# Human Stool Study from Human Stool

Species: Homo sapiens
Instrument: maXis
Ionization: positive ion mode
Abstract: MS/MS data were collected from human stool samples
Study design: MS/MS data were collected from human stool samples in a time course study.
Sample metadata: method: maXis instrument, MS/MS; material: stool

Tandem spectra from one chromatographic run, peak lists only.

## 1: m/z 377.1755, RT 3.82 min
377.1759 : 16 | 361.1514 : 15 | 360.1484 : 100 |
342.1378 : 17 | 332.1509 : 8 | 317.1914 : 8 |
314.1413 : 25 | 296.1313 : 20 | 279.1334 : 7 |
277.1220 : 9 | 243.0679 : 9 | 215.0714 : 8 |
199.1098 : 29 | 187.1098 : 16 | 182.0823 : 7 |
181.0986 : 13 | 171.0878 : 8 | 170.0826 : 41 |
166.0865 : 9 | 164.0727 : 16 | 154.0873 : 12 |
152.0720 : 48 | 146.0685 : 11 | 145.0662 : 73 |
136.0779 : 8 | 129.1044 : 7 | 120.0821 : 14 |
100.0771 : 21

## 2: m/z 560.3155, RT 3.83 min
316.1187 : 6 | 313.1978 : 17 | 312.1951 : 100 |
245.1131 : 7 | 243.1357 : 8 | 235.1463 : 8 |
232.1010 : 11 | 231.1099 : 9 | 229.1562 : 9 |
229.1222 : 7 | 228.1339 : 7 | 216.1449 : 13 |
215.1416 : 60 | 213.1647 : 6 | 201.1267 : 11 |
195.1152 : 7 | 187.1472 : 10 | 187.1113 : 9 |
185.1661 : 9 | 180.1022 : 7 | 173.1301 : 11 |
171.1126 : 10 | 159.0916 : 9 | 155.0783 : 7 |
136.0787 : 7 | 129.1060 : 8 | 120.0825 : 13 |
116.0727 : 7

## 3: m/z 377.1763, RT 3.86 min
377.1747 : 13 | 360.1493 : 25 | 279.1754 : 9 |
277.1188 : 8 | 265.1588 : 10 | 234.1682 : 12 |
233.1661 : 15 | 221.1306 : 44 | 216.1243 : 14 |
214.1198 : 9 | 199.1092 : 8 | 187.1456 : 8 |
176.1082 : 16 | 170.0806 : 14 | 164.0722 : 9 |
163.0811 : 9 | 163.0414 : 17 | 158.0989 : 16 |
154.0879 : 9 | 152.0727 : 15 | 150.0536 : 8 |
145.0657 : 15 | 136.0788 : 9 | 121.0870 : 8 |
120.0830 : 100 | 116.0724 : 9 | 110.0723 : 10 |
101.0705 : 8

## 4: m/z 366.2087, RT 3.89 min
364.1978 : 4 | 235.1109 : 3 | 208.1186 : 12 |
207.1157 : 100 | 189.1066 : 3 | 180.1026 : 3 |
173.1320 : 3 | 163.0943 : 5 | 162.0941 : 32 |
146.0973 : 5 | 144.0832 : 27 | 136.0805 : 3 |
121.0861 : 8 | 120.0826 : 80 | 110.0715 : 4 |
103.0556 : 7

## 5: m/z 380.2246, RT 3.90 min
378.2061 : 3 | 279.1790 : 6 | 276.1933 : 3 |
222.1347 : 4 | 221.1315 : 24 | 215.1420 : 6 |
188.1485 : 10 | 187.1476 : 100 | 176.1095 : 6 |
169.1359 : 5 | 166.0888 : 10 | 158.0979 : 5 |
143.1212 : 10 | 142.1252 : 10 | 136.0787 : 3 |
126.1304 : 4 | 121.0880 : 4 | 120.0829 : 44 |
101.0735 : 10 | 98.0978 : 3

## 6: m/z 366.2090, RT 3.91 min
347.1780 : 11 | 321.1375 : 14 | 308.1691 : 10 |
220.1173 : 12 | 209.1308 : 11 | 207.1160 : 93 |
194.0844 : 31 | 192.0707 : 10 | 191.1250 : 11 |
187.0996 : 11 | 181.1009 : 10 | 180.1072 : 10 |
176.0737 : 26 | 175.0421 : 25 | 173.1301 : 17 |
170.0611 : 17 | 162.0942 : 45 | 159.0927 : 12 |
156.0781 : 10 | 152.0717 : 20 | 149.0662 : 10 |
147.0485 : 13 | 144.0841 : 22 | 136.0770 : 11 |
129.1027 : 14 | 121.0857 : 20 | 120.0831 : 100 |
110.0746 : 12

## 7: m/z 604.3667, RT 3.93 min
602.2802 : 5 | 587.3424 : 8 | 391.1312 : 4 |
343.2026 : 8 | 301.1632 : 6 | 287.1547 : 4 |
279.1389 : 6 | 261.1643 : 20 | 245.1283 : 11 |
244.1331 : 100 | 234.1712 : 7 | 233.1699 : 23 |
227.1066 : 10 | 199.1870 : 7 | 187.1146 : 4 |
183.1161 : 5 | 177.1116 : 6 | 173.0869 : 4 |
159.0940 : 7 | 155.0734 : 16 | 147.0790 : 17 |
133.0894 : 9 | 130.0848 : 4 | 130.0547 : 5 |
129.1064 : 4 | 120.0840 : 11 | 110.0732 : 4 |
99.0478 : 4

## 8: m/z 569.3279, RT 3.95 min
569.3290 : 100 | 567.2978 : 1 | 358.2078 : 2 |
346.1517 : 1 | 272.1294 : 1 | 269.1435 : 1 |
249.1303 : 1 | 246.1221 : 4 | 245.1188 : 29 |
231.0912 : 1 | 229.1605 : 3 | 227.1098 : 1 |
213.1648 : 12 | 211.1484 : 1 | 201.1315 : 1 |
199.1118 : 1 | 196.1157 : 1 | 186.1688 : 2 |
185.1698 : 8 | 180.1012 : 1 | 177.1049 : 1 |
166.0915 : 1 | 165.0606 : 1 | 155.0847 : 1 |
148.0601 : 2 | 136.0768 : 3 | 120.0847 : 1 |
116.0742 : 1

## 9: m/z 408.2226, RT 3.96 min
406.2411 : 3 | 295.1711 : 10 | 292.1261 : 3 |
270.1400 : 3 | 250.1697 : 3 | 249.1648 : 15 |
215.1440 : 21 | 197.1320 : 9 | 180.1060 : 4 |
170.1209 : 4 | 166.0909 : 6 | 146.0668 : 3 |
141.0706 : 3 | 137.0817 : 12 | 136.0790 : 100 |
133.0721 : 4 | 132.1069 : 3 | 130.0663 : 4 |
120.0839 : 29 | 119.0517 : 3 | 110.0719 : 4

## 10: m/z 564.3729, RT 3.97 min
423.1310 : 33 | 369.2008 : 34 | 355.1604 : 33 |
337.1879 : 33 | 336.1292 : 43 | 326.2188 : 35 |
318.1868 : 50 | 279.1403 : 31 | 267.1094 : 36 |
249.1329 : 38 | 247.1458 : 57 | 245.1853 : 43 |
245.1209 : 47 | 219.1530 : 65 | 217.1220 : 62 |
215.1433 : 38 | 213.0907 : 32 | 203.1052 : 48 |
201.1285 : 71 | 188.0768 : 42 | 185.1690 : 41 |
180.1068 : 61 | 177.1156 : 52 | 159.0952 : 32 |
136.0791 : 57 | 133.0893 : 77 | 120.0831 : 100 |
102.0547 : 31

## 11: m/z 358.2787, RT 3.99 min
356.2013 : 9 | 321.1362 : 6 | 312.1233 : 7 |
311.1176 : 16 | 261.1266 : 7 | 255.1110 : 6 |
254.0979 : 9 | 246.1916 : 6 | 245.1908 : 29 |
228.1158 : 6 | 227.1807 : 11 | 206.0823 : 6 |
200.1896 : 15 | 199.1850 : 100 | 181.1067 : 6 |
180.1062 : 8 | 179.1170 : 6 | 170.0623 : 5 |
163.0965 : 8 | 162.0592 : 6 | 161.0639 : 8 |
152.0741 : 7 | 146.0616 : 10 | 137.0610 : 9 |
137.0268 : 7 | 136.0794 : 8 | 132.1043 : 9 |
120.0854 : 14

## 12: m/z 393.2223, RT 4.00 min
391.1968 : 25 | 291.1417 : 21 | 285.1541 : 13 |
273.1632 : 14 | 260.1284 : 12 | 248.1337 : 18 |
237.0434 : 13 | 225.1275 : 13 | 217.1014 : 16 |
201.1272 : 12 | 200.1431 : 34 | 200.0741 : 13 |
191.0388 : 26 | 184.1203 : 13 | 183.1174 : 21 |
181.0572 : 12 | 180.1096 : 18 | 166.0902 : 27 |
155.1220 : 28 | 149.0625 : 14 | 141.1050 : 20 |
138.0966 : 14 | 136.0804 : 13 | 134.0617 : 14 |
133.0680 : 20 | 130.0684 : 14 | 120.0840 : 100 |
103.0564 : 12

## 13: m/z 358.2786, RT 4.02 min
341.1541 : 12 | 340.1786 : 12 | 338.1546 : 13 |
311.1234 : 31 | 296.1304 : 15 | 269.1357 : 12 |
254.1028 : 25 | 253.1727 : 12 | 245.1933 : 27 |
229.1609 : 15 | 228.1769 : 12 | 216.0668 : 19 |
203.1274 : 17 | 200.1925 : 13 | 199.1846 : 100 |
194.1198 : 20 | 188.0779 : 12 | 180.1078 : 13 |
168.0836 : 12 | 146.0631 : 16 | 139.0894 : 12 |
137.0714 : 12 | 137.0272 : 28 | 132.0839 : 19 |
130.0677 : 27 | 129.1063 : 11 | 126.0932 : 20 |
120.0813 : 15

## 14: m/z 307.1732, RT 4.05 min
291.1398 : 18 | 261.1632 : 14 | 261.1239 : 13 |
254.1154 : 11 | 245.0819 : 11 | 218.1189 : 10 |
206.1573 : 11 | 199.1198 : 13 | 192.0602 : 12 |
189.1104 : 12 | 185.0989 : 12 | 181.1124 : 17 |
180.1066 : 53 | 176.0735 : 16 | 175.0862 : 13 |
165.0783 : 20 | 164.0756 : 85 | 157.1341 : 10 |
153.0802 : 17 | 152.0748 : 11 | 147.0475 : 11 |
145.1054 : 13 | 139.0986 : 15 | 138.0936 : 44 |
137.0833 : 13 | 136.0786 : 100 | 120.0847 : 19 |
108.0852 : 11

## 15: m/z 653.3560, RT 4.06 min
653.3563 : 100 | 651.2720 : 1 | 651.2086 : 1 |
490.1521 : 1 | 366.1513 : 1 | 356.1494 : 1 |
339.1016 : 1 | 326.2178 : 2 | 303.1360 : 1 |
287.1514 : 1 | 247.1273 : 1 | 245.1204 : 1 |
231.1036 : 1 | 230.1153 : 1 | 217.1402 : 1 |
215.1454 : 2 | 213.1338 : 1 | 185.1704 : 2 |
181.1029 : 1 | 180.1053 : 2 | 166.0920 : 1 |
156.0767 : 1 | 155.0821 : 1 | 141.1069 : 1 |
136.0771 : 1 | 129.1061 : 1 | 120.0840 : 4 |
116.0733 : 1

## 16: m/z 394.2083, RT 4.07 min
392.2230 : 13 | 392.1630 : 12 | 374.2402 : 12 |
294.1817 : 8 | 294.1276 : 9 | 278.1621 : 9 |
241.1287 : 10 | 235.1140 : 25 | 234.1228 : 9 |
217.1035 : 18 | 201.1315 : 8 | 200.1428 : 11 |
193.0974 : 10 | 190.0934 : 11 | 186.1196 : 8 |
184.1371 : 8 | 181.1057 : 13 | 180.1065 : 8 |
166.0919 : 8 | 165.0574 : 9 | 159.0945 : 8 |
146.0979 : 9 | 133.0702 : 8 | 132.1095 : 11 |
121.0851 : 20 | 120.0849 : 100 | 110.0755 : 12 |
103.0579 : 11

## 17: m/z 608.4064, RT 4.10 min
608.4069 : 17 | 606.2679 : 24 | 547.2764 : 20 |
309.2035 : 17 | 303.1795 : 17 | 303.0582 : 100 |
292.1057 : 89 | 261.1637 : 18 | 249.1310 : 33 |
245.1203 : 53 | 244.1454 : 19 | 244.1044 : 17 |
242.1161 : 20 | 215.1417 : 24 | 213.1310 : 19 |
187.1112 : 24 | 185.1676 : 17 | 181.1134 : 17 |
180.1081 : 36 | 178.1199 : 20 | 177.1173 : 57 |
173.1003 : 19 | 168.1069 : 19 | 166.0941 : 22 |
136.0793 : 34 | 134.0932 : 17 | 133.0895 : 96 |
120.0840 : 31

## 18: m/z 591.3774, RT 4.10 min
589.3004 : 32 | 388.2059 : 30 | 378.2210 : 31 |
350.1289 : 31 | 348.1906 : 29 | 337.1797 : 35 |
301.1501 : 37 | 279.1443 : 33 | 274.1515 : 29 |
266.1097 : 30 | 249.1692 : 30 | 249.1326 : 36 |
249.0927 : 34 | 247.1171 : 54 | 235.1380 : 37 |
229.1577 : 46 | 221.1322 : 32 | 215.1445 : 55 |
214.1608 : 30 | 201.1322 : 61 | 185.1684 : 40 |
180.1066 : 67 | 177.1180 : 47 | 166.0918 : 56 |
159.0962 : 41 | 149.0626 : 35 | 133.0902 : 74 |
120.0849 : 100

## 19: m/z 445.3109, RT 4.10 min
443.1987 : 42 | 428.3034 : 35 | 427.2992 : 81 |
409.2859 : 36 | 371.2335 : 95 | 353.2298 : 37 |
331.2368 : 50 | 329.2195 : 40 | 313.2226 : 68 |
302.1948 : 55 | 301.1875 : 100 | 283.1756 : 70 |
280.1685 : 34 | 265.1645 : 34 | 255.1805 : 46 |
249.1553 : 37 | 243.1453 : 37 | 229.1613 : 58 |
215.1460 : 64 | 211.1181 : 52 | 191.1122 : 67 |
187.1499 : 74 | 173.1351 : 43 | 173.1006 : 59 |
149.0661 : 35 | 145.1062 : 38 | 136.0796 : 33 |
126.0984 : 38

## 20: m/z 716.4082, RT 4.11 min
716.4090 : 35 | 585.3112 : 50 | 567.2972 : 17 |
557.3102 : 26 | 486.2383 : 60 | 468.2223 : 28 |
458.2405 : 16 | 415.1961 : 17 | 384.1918 : 20 |
373.1469 : 20 | 360.2265 : 18 | 357.1912 : 34 |
339.1807 : 18 | 329.1943 : 19 | 316.1245 : 100 |
298.1106 : 17 | 259.1019 : 19 | 255.1438 : 18 |
231.1798 : 17 | 229.1293 : 16 | 228.1429 : 54 |
227.1479 : 17 | 201.1291 : 19 | 187.0762 : 98 |
171.1183 : 31 | 159.0811 : 21 | 143.1233 : 35 |
132.1061 : 16

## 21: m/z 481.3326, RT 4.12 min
445.3065 : 78 | 427.3029 : 37 | 409.2863 : 51 |
371.2363 : 77 | 301.1870 : 33 | 285.1946 : 38 |
283.1792 : 52 | 268.1278 : 38 | 265.1687 : 39 |
249.1619 : 45 | 231.1445 : 30 | 215.1477 : 73 |
209.1403 : 30 | 207.1188 : 54 | 205.1299 : 31 |
191.1120 : 54 | 187.1161 : 38 | 180.1082 : 50 |
175.1240 : 53 | 173.1010 : 34 | 165.1321 : 100 |
163.0771 : 28 | 156.0823 : 45 | 147.1225 : 28 |
136.0825 : 29 | 125.1009 : 35 | 120.0839 : 57 |
107.0892 : 37

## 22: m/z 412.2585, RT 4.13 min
412.2589 : 100 | 410.2771 : 2 | 410.2529 : 2 |
410.2007 : 2 | 394.1897 : 2 | 296.1784 : 3 |
295.1754 : 18 | 291.1053 : 3 | 278.1695 : 2 |
234.1727 : 2 | 234.1241 : 2 | 209.1362 : 3 |
199.1883 : 2 | 195.1213 : 2 | 191.1307 : 2 |
190.0935 : 4 | 180.1064 : 2 | 168.1049 : 2 |
150.0993 : 3 | 137.0848 : 2 | 136.0791 : 2 |
134.1002 : 2 | 132.1061 : 2 | 132.0821 : 2 |
130.0673 : 2 | 120.0844 : 7 | 118.0706 : 2 |
101.0645 : 2

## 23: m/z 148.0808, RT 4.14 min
148.0825 : 17 | 146.0641 : 7 | 134.0552 : 13 |
133.0569 : 100 | 133.0284 : 10 | 132.0444 : 11 |
131.0719 : 8 | 131.0479 : 8 | 130.0701 : 53 |
128.0538 : 6 | 122.0909 : 8 | 120.0872 : 39 |
119.0741 : 8 | 118.0658 : 8 | 117.0679 : 7 |
108.0479 : 9 | 106.0571 : 7 | 106.0400 : 10 |
105.0596 : 18 | 105.0381 : 28 | 104.0807 : 11 |
104.0547 : 80 | 103.0584 : 39 | 101.1370 : 7 |
94.0674 : 12 | 93.0707 : 10 | 91.0586 : 9 |
62.0556 : 9

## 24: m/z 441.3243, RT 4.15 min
439.2824 : 12 | 439.2140 : 11 | 293.1604 : 8 |
265.1286 : 9 | 231.1766 : 9 | 230.1667 : 24 |
229.1630 : 100 | 227.1828 : 18 | 217.1627 : 23 |
215.1497 : 10 | 214.0762 : 9 | 213.1679 : 39 |
211.1544 : 8 | 204.1106 : 14 | 200.1907 : 8 |
199.1872 : 49 | 185.1714 : 55 | 185.0993 : 9 |
183.1556 : 17 | 180.1077 : 9 | 176.1131 : 11 |
166.0910 : 9 | 164.0761 : 13 | 144.0841 : 10 |
136.0813 : 10 | 129.1073 : 10 | 120.0850 : 23 |
116.0750 : 14

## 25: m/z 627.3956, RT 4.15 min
625.2829 : 42 | 624.3063 : 20 | 624.2647 : 26 |
609.2522 : 20 | 608.2729 : 21 | 458.2008 : 20 |
334.1480 : 24 | 330.1735 : 22 | 319.1840 : 22 |
309.1358 : 26 | 295.1760 : 22 | 291.1108 : 22 |
271.1933 : 34 | 270.1910 : 89 | 246.1267 : 21 |
245.1227 : 100 | 229.1619 : 30 | 227.1838 : 20 |
217.0971 : 24 | 215.1445 : 37 | 205.1062 : 27 |
180.1134 : 34 | 171.1190 : 71 | 166.0909 : 29 |
159.0967 : 27 | 149.0995 : 26 | 136.0802 : 43 |
120.0865 : 36

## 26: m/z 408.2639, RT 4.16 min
408.2599 : 18 | 406.2486 : 11 | 406.2095 : 11 |
406.1512 : 8 | 274.1463 : 8 | 251.1823 : 12 |
249.1685 : 21 | 249.1369 : 11 | 243.1410 : 10 |
235.1176 : 8 | 233.1704 : 21 | 215.1436 : 8 |
197.1312 : 13 | 196.1022 : 11 | 188.0742 : 8 |
180.1060 : 11 | 173.1313 : 9 | 166.0889 : 8 |
159.0961 : 11 | 150.0636 : 9 | 137.0827 : 13 |
136.0807 : 100 | 133.0693 : 8 | 130.0885 : 8 |
121.0903 : 8 | 120.0852 : 80 | 119.0564 : 8 |
103.0582 : 8

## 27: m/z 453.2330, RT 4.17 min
336.1493 : 6 | 319.1215 : 6 | 318.1364 : 5 |
304.1781 : 13 | 301.1095 : 6 | 291.1299 : 4 |
290.1410 : 7 | 288.1548 : 5 | 287.1509 : 31 |
282.1433 : 9 | 281.1399 : 39 | 275.1299 : 4 |
273.1158 : 6 | 263.1277 : 13 | 249.1120 : 9 |
185.0781 : 5 | 180.1096 : 4 | 170.0668 : 3 |
159.0987 : 18 | 157.0815 : 8 | 153.0811 : 4 |
152.0764 : 20 | 151.0644 : 12 | 150.0612 : 100 |
144.0869 : 11 | 134.0641 : 5 | 132.0858 : 5 |
130.0708 : 21

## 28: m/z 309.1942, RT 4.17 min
309.1934 : 19 | 307.1658 : 7 | 307.1195 : 14 |
291.1812 : 9 | 290.1056 : 7 | 262.1147 : 16 |
261.1126 : 56 | 249.1681 : 9 | 182.0878 : 7 |
178.0841 : 8 | 168.1104 : 10 | 167.0670 : 11 |
166.0919 : 40 | 165.0810 : 21 | 164.0774 : 100 |
152.0773 : 20 | 148.0812 : 8 | 139.0997 : 12 |
138.0970 : 67 | 137.0853 : 7 | 136.0806 : 94 |
132.0884 : 7 | 129.1071 : 9 | 126.0968 : 17 |
124.0801 : 16 | 123.0497 : 8 | 122.0660 : 7 |
106.0709 : 7

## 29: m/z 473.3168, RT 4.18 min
471.2127 : 15 | 321.1664 : 15 | 293.1251 : 15 |
261.1574 : 19 | 249.1344 : 16 | 243.1428 : 100 |
229.1686 : 17 | 229.1251 : 38 | 219.1178 : 15 |
215.1464 : 51 | 213.1691 : 29 | 201.1325 : 25 |
199.1882 : 18 | 197.1347 : 35 | 187.1532 : 26 |
186.1772 : 22 | 185.1723 : 91 | 181.0573 : 21 |
180.1091 : 31 | 169.1406 : 15 | 164.0768 : 15 |
159.0958 : 23 | 146.0975 : 23 | 146.0640 : 22 |
143.1224 : 22 | 133.0679 : 16 | 132.1068 : 23 |
120.0849 : 20

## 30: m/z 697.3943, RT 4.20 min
697.3945 : 100 | 695.3336 : 4 | 694.3052 : 3 |
457.2694 : 3 | 392.1768 : 2 | 377.1841 : 3 |
354.1560 : 6 | 347.1769 : 3 | 337.1892 : 3 |
288.1400 : 3 | 270.1294 : 2 | 245.1222 : 3 |
235.1197 : 2 | 231.1079 : 4 | 225.0883 : 3 |
213.1697 : 3 | 185.1731 : 3 | 183.1548 : 3 |
182.0885 : 6 | 179.0977 : 2 | 164.0770 : 5 |
159.0988 : 5 | 156.0826 : 2 | 136.0827 : 4 |
129.1047 : 3 | 120.0876 : 3 | 116.0761 : 3 |
110.0770 : 3

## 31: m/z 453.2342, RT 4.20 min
453.2332 : 12 | 336.1527 : 15 | 319.1212 : 9 |
304.1786 : 9 | 287.1520 : 30 | 281.1408 : 43 |
273.1309 : 9 | 273.1185 : 8 | 263.1276 : 14 |
249.1116 : 9 | 215.1495 : 8 | 201.1307 : 11 |
200.1146 : 9 | 194.0866 : 9 | 192.1074 : 9 |
185.0794 : 9 | 180.1105 : 19 | 170.0651 : 10 |
168.1076 : 12 | 166.0941 : 10 | 159.0980 : 26 |
153.0759 : 8 | 152.0768 : 29 | 151.0642 : 11 |
150.0614 : 100 | 130.0732 : 19 | 120.0860 : 20 |
110.0760 : 14

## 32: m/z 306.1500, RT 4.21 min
261.1139 : 30 | 242.1299 : 34 | 233.0777 : 20 |
230.1024 : 27 | 228.1147 : 38 | 216.1127 : 22 |
209.1171 : 32 | 207.1599 : 41 | 204.1447 : 21 |
201.1020 : 65 | 196.1250 : 23 | 182.1090 : 24 |
180.1085 : 63 | 174.0969 : 22 | 172.0503 : 50 |
166.0933 : 54 | 164.0780 : 85 | 162.1015 : 26 |
158.0371 : 29 | 146.0652 : 27 | 146.0327 : 41 |
138.0968 : 100 | 136.0816 : 88 | 130.0691 : 20 |
126.0974 : 33 | 120.0860 : 33 | 100.0273 : 28 |
96.0506 : 35

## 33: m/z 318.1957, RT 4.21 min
302.1906 : 25 | 299.1378 : 29 | 257.1381 : 34 |
254.1473 : 27 | 242.1111 : 27 | 229.0969 : 29 |
227.0801 : 36 | 201.1010 : 28 | 188.0805 : 83 |
181.1113 : 30 | 180.1113 : 100 | 176.1159 : 28 |
170.0639 : 26 | 165.0751 : 25 | 163.0474 : 44 |
162.1011 : 29 | 160.1018 : 32 | 159.0987 : 100 |
146.0657 : 30 | 144.0875 : 67 | 137.0319 : 25 |
134.1015 : 26 | 132.0862 : 85 | 130.0711 : 38 |
124.1161 : 26 | 119.0558 : 29 | 117.0619 : 34 |
107.0534 : 25

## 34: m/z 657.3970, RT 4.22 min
657.3964 : 100 | 655.3483 : 4 | 655.2803 : 2 |
415.2107 : 2 | 354.1786 : 2 | 347.1701 : 6 |
331.1740 : 3 | 309.2011 : 3 | 270.1411 : 3 |
252.1302 : 3 | 234.1273 : 2 | 229.1644 : 4 |
228.1407 : 2 | 215.1450 : 5 | 194.0913 : 2 |
187.1138 : 2 | 182.0888 : 6 | 181.0548 : 2 |
170.0944 : 2 | 164.0789 : 4 | 159.1002 : 2 |
159.0943 : 2 | 150.0950 : 2 | 149.0665 : 2 |
136.0811 : 3 | 129.1078 : 3 | 120.0839 : 2 |
110.0752 : 2

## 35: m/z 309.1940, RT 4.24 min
294.1343 : 21 | 291.1826 : 63 | 264.1835 : 21 |
263.1813 : 24 | 263.1225 : 24 | 251.1429 : 21 |
249.1685 : 21 | 225.0872 : 25 | 216.0657 : 22 |
211.0959 : 42 | 209.1163 : 58 | 194.1044 : 32 |
185.1403 : 30 | 180.1095 : 30 | 176.0760 : 32 |
168.1093 : 40 | 166.1282 : 34 | 166.0927 : 100 |
164.0757 : 66 | 163.0432 : 21 | 138.0980 : 97 |
136.0789 : 23 | 130.0684 : 38 | 126.0978 : 98 |
124.0845 : 29 | 123.0500 : 49 | 122.0328 : 23 |
96.0512 : 38

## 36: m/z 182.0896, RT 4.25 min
164.0755 : 11 | 138.0885 : 3 | 138.0604 : 3 |
137.0851 : 11 | 136.0815 : 100 | 108.0815 : 5 |
108.0505 : 6 | 107.0515 : 3 | 97.9719 : 6 |
91.0604 : 10

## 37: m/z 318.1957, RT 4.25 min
316.2991 : 6 | 311.1566 : 3 | 206.1104 : 3 |
205.1040 : 9 | 196.1065 : 5 | 189.0831 : 13 |
188.0791 : 100 | 180.1107 : 11 | 170.0684 : 5 |
160.0814 : 5 | 159.0986 : 14 | 150.0964 : 6 |
147.0706 : 6 | 146.0670 : 66 | 144.0860 : 13 |
132.0871 : 6 | 130.0711 : 8 | 120.0871 : 5 |
118.0699 : 8

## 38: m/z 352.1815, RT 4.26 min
350.2495 : 10 | 254.1498 : 6 | 234.1618 : 6 |
209.1055 : 6 | 205.1299 : 8 | 195.1570 : 14 |
194.1301 : 8 | 193.1097 : 9 | 181.1755 : 10 |
180.1089 : 13 | 176.0807 : 12 | 173.1388 : 8 |
170.0685 : 19 | 164.0754 : 7 | 160.1016 : 14 |
159.0987 : 100 | 158.0898 : 9 | 152.0770 : 6 |
148.0813 : 7 | 146.0651 : 21 | 145.0920 : 7 |
144.0878 : 38 | 142.0722 : 11 | 136.0812 : 6 |
132.0871 : 49 | 130.0712 : 32 | 128.0664 : 8 |
120.0871 : 16

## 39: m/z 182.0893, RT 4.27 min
168.0949 : 9 | 164.0774 : 11 | 157.1491 : 11 |
153.1054 : 9 | 151.0439 : 10 | 143.0849 : 8 |
141.9637 : 10 | 137.1049 : 9 | 137.0804 : 11 |
136.0806 : 100 | 134.1161 : 8 | 134.0977 : 8 |
128.0469 : 11 | 122.9654 : 8 | 120.0848 : 32 |
118.0689 : 11 | 109.0873 : 10 | 109.0511 : 10 |
108.0876 : 10 | 108.0674 : 8 | 108.0475 : 19 |
107.0572 : 9 | 99.0695 : 10 | 97.9706 : 8 |
96.0519 : 10 | 93.0810 : 11 | 92.0616 : 10 |
77.0919 : 10

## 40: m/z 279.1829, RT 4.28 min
277.2040 : 6 | 260.1131 : 6 | 231.1234 : 27 |
223.1506 : 6 | 215.0810 : 7 | 207.1194 : 5 |
203.1282 : 11 | 187.1287 : 7 | 186.1004 : 10 |
185.1164 : 5 | 179.1601 : 11 | 175.0942 : 10 |
166.0934 : 36 | 158.0704 : 6 | 149.0308 : 6 |
134.0683 : 6 | 131.0924 : 8 | 131.0539 : 13 |
130.0686 : 10 | 123.0980 : 26 | 122.0648 : 7 |
121.0889 : 7 | 120.0864 : 100 | 118.0702 : 6 |
107.0542 : 8 | 106.0702 : 7 | 103.0592 : 11 |
91.0619 : 6

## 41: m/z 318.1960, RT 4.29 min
301.1673 : 7 | 276.1733 : 10 | 273.1429 : 8 |
249.1322 : 7 | 220.1125 : 8 | 214.0910 : 8 |
205.1073 : 13 | 196.1057 : 100 | 192.0795 : 7 |
188.0784 : 54 | 180.1088 : 15 | 178.0937 : 14 |
174.1020 : 7 | 170.0681 : 11 | 162.0974 : 7 |
160.0820 : 8 | 159.0980 : 9 | 152.0725 : 8 |
150.0982 : 28 | 146.0647 : 28 | 144.0894 : 14 |
137.0909 : 7 | 136.0838 : 9 | 132.0879 : 16 |
129.1077 : 9 | 126.0954 : 14 | 124.0835 : 8 |
120.0845 : 10

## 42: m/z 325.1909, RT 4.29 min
308.1466 : 4 | 279.0884 : 4 | 278.1807 : 5 |
265.1606 : 4 | 263.1897 : 4 | 243.0488 : 4 |
225.1277 : 4 | 208.1076 : 5 | 198.1147 : 6 |
187.1546 : 4 | 182.1259 : 14 | 182.0900 : 10 |
181.1088 : 4 | 177.0989 : 5 | 165.0820 : 14 |
164.0769 : 100 | 150.1204 : 4 | 146.0892 : 5 |
142.1280 : 7 | 140.0761 : 5 | 136.0819 : 49 |
129.1092 : 6 | 126.0960 : 8 | 122.1023 : 7 |
122.0691 : 5 | 120.0910 : 6 | 110.1040 : 4 |
108.0860 : 8

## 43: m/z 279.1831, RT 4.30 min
248.0696 : 4 | 231.1225 : 5 | 220.1037 : 5 |
215.0795 : 6 | 198.1033 : 4 | 194.1053 : 5 |
193.0813 : 5 | 186.1001 : 5 | 185.1709 : 4 |
179.1640 : 9 | 176.1088 : 4 | 175.0948 : 8 |
171.1576 : 5 | 167.0994 : 7 | 166.0940 : 21 |
163.1312 : 4 | 162.0991 : 5 | 159.0924 : 7 |
158.1040 : 5 | 149.0274 : 6 | 146.0677 : 5 |
136.0814 : 5 | 133.0949 : 5 | 123.0976 : 9 |
121.0915 : 21 | 121.0701 : 6 | 120.0860 : 100 |
103.0612 : 16

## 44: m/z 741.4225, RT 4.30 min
741.4222 : 100 | 739.3441 : 1 | 738.3413 : 1 |
709.3413 : 1 | 598.2884 : 1 | 513.3441 : 1 |
498.2766 : 2 | 415.2574 : 1 | 394.2039 : 1 |
383.2130 : 1 | 347.1766 : 1 | 343.1725 : 2 |
276.1133 : 1 | 273.1697 : 2 | 251.1545 : 2 |
247.1113 : 1 | 234.1201 : 1 | 233.1769 : 2 |
230.1158 : 1 | 229.1654 : 1 | 205.1424 : 2 |
201.1276 : 1 | 182.0941 : 1 | 168.1117 : 2 |
159.1047 : 1 | 156.0851 : 2 | 136.0805 : 2 |
120.0874 : 2

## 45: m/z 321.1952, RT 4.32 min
321.1931 : 12 | 255.1314 : 12 | 234.1249 : 11 |
224.1374 : 29 | 222.1117 : 15 | 214.1011 : 14 |
197.1086 : 16 | 196.1052 : 100 | 187.0823 : 10 |
180.1076 : 32 | 178.1209 : 13 | 178.0949 : 13 |
177.0981 : 11 | 172.0910 : 17 | 168.1165 : 17 |
164.0753 : 10 | 163.0819 : 10 | 159.0964 : 11 |
156.0845 : 10 | 152.0782 : 14 | 149.0657 : 12 |
136.0786 : 21 | 126.0968 : 10 | 120.0868 : 23 |
110.1006 : 11 | 110.0651 : 13 | 109.0898 : 10 |
108.0860 : 30

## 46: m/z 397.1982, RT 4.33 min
397.1966 : 6 | 353.1953 : 4 | 352.1922 : 22 |
351.1908 : 100 | 191.0992 : 11 | 190.0970 : 98 |
164.0793 : 19 | 162.0994 : 4 | 146.1038 : 6 |
144.0884 : 7 | 131.0797 : 5 | 130.0717 : 5 |
118.0719 : 21 | 117.0760 : 6

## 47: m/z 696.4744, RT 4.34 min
696.4680 : 34 | 679.4403 : 45 | 397.1965 : 30 |
374.1654 : 17 | 373.1564 : 28 | 371.2105 : 17 |
366.1765 : 13 | 351.1887 : 21 | 309.1205 : 14 |
303.1822 : 13 | 301.1656 : 16 | 300.1762 : 13 |
272.1414 : 16 | 265.1816 : 16 | 258.1222 : 14 |
227.1166 : 13 | 221.1469 : 18 | 215.1491 : 19 |
187.1510 : 15 | 182.0898 : 14 | 180.1095 : 26 |
178.1230 : 14 | 177.1190 : 49 | 142.0556 : 17 |
136.0826 : 13 | 133.0933 : 100 | 124.0551 : 15 |
120.0868 : 13

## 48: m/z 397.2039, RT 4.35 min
397.1986 : 17 | 353.1956 : 7 | 352.1937 : 55 |
351.1931 : 93 | 247.1208 : 3 | 235.1201 : 6 |
191.0999 : 22 | 190.0987 : 100 | 165.0824 : 4 |
164.0797 : 43 | 162.1000 : 9 | 146.1042 : 15 |
144.0887 : 17 | 132.0868 : 4 | 131.0800 : 13 |
130.0721 : 10 | 119.0750 : 4 | 118.0729 : 39 |
117.0766 : 15 | 91.0598 : 4

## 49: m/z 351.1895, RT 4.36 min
349.2086 : 3 | 349.2006 : 3 | 315.1562 : 4 |
305.2018 : 3 | 264.1212 : 3 | 197.1098 : 14 |
196.1067 : 100 | 190.0979 : 6 | 180.1091 : 5 |
175.1276 : 4 | 164.0823 : 6 | 138.0974 : 4 |
136.0825 : 17 | 126.0976 : 5 | 122.0730 : 3 |
106.0709 : 4

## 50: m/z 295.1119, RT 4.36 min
278.0974 : 12 | 277.0987 : 28 | 276.0886 : 14 |
267.1111 : 21 | 253.0963 : 48 | 249.0596 : 14 |
248.0930 : 12 | 247.0870 : 14 | 234.1705 : 12 |
232.1824 : 17 | 231.0917 : 17 | 229.1152 : 20 |
226.0980 : 15 | 222.1101 : 13 | 220.1010 : 15 |
212.0949 : 23 | 211.1346 : 12 | 211.0854 : 100 |
182.0837 : 12 | 180.1073 : 19 | 168.1167 : 18 |
165.0775 : 15 | 161.1314 : 11 | 138.0964 : 13 |
134.1055 : 15 | 121.0363 : 14 | 120.0883 : 29 |
115.0588 : 19

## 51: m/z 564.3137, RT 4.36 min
564.3055 : 4 | 562.3171 : 14 | 562.2455 : 5 |
438.2258 : 5 | 437.2257 : 20 | 334.1544 : 8 |
303.1692 : 28 | 302.1659 : 100 | 301.1781 : 4 |
263.1525 : 6 | 259.1030 : 5 | 258.1181 : 6 |
256.1562 : 5 | 247.1518 : 7 | 236.1545 : 5 |
235.1543 : 12 | 219.1576 : 5 | 215.1497 : 6 |
205.1075 : 24 | 201.1322 : 5 | 188.0803 : 22 |
187.0823 : 6 | 180.1096 : 8 | 162.1002 : 5 |
136.0831 : 30 | 121.0915 : 5 | 120.0869 : 20 |
116.0751 : 5
